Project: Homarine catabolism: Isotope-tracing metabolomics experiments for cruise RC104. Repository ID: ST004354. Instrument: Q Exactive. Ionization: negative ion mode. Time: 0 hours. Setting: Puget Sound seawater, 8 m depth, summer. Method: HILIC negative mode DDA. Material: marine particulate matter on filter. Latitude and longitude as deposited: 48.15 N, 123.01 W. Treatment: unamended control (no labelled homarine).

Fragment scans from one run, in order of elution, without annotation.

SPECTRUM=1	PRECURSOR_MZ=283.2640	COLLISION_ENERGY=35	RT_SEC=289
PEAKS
283.2641  999
//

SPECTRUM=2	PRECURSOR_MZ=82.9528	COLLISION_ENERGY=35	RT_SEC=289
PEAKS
66.9580  52, 82.9529  999
//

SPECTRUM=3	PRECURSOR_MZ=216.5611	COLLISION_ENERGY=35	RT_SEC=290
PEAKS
52.0700  245, 64.0521  267, 66.9646  322, 71.9649  261, 108.0190  245, 117.1175  280, 127.1561  270, 130.0862  390
187.1081  999
//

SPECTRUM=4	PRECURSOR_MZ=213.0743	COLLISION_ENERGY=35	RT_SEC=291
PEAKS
63.9612  98, 64.9690  212, 92.0493  30, 93.0527  32, 136.0428  29, 141.0006  38, 142.0042  48, 147.0999  76
149.1155  124, 213.0780  999
//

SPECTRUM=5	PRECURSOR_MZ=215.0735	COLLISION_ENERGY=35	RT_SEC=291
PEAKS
65.9570  111, 66.9648  231, 93.0526  37, 138.0387  23, 142.9963  40, 143.9998  55, 144.0080  47, 147.0998  81
149.1155  117, 215.0736  999
//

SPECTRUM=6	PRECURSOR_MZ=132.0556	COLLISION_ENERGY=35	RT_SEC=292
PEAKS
54.0684  54, 65.0133  151, 67.0290  510, 68.8878  81, 77.0132  82, 81.0446  137, 91.0290  999, 93.0000  83
105.0446  208, 132.0557  757
//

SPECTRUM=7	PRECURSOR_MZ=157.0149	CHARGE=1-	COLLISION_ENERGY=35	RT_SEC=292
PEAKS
65.0134  44, 74.9926  85, 78.9722  47, 79.9799  53, 90.9701  359, 92.0493  178, 93.0527  654, 115.0293  36
130.0400  156, 157.0152  999
//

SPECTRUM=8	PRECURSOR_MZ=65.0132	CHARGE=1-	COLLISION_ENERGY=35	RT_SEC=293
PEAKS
64.0054  17, 64.9691  25, 65.0133  999
//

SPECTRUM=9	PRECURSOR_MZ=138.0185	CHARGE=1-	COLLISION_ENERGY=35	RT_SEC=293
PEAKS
54.9331  40, 58.0251  36, 103.9189  59, 108.0206  370, 115.9194  41, 138.0187  999
//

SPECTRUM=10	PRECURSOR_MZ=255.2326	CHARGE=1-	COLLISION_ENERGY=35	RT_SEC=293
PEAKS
255.2328  999
//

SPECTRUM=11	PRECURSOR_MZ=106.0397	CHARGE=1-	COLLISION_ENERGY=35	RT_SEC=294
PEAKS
59.9953  18, 64.0180  111, 65.0133  141, 79.0289  7, 106.0398  999
//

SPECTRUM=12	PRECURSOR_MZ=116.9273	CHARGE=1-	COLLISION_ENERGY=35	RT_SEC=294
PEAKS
73.0281  11, 90.0085  14, 99.9246  214, 116.9274  999
//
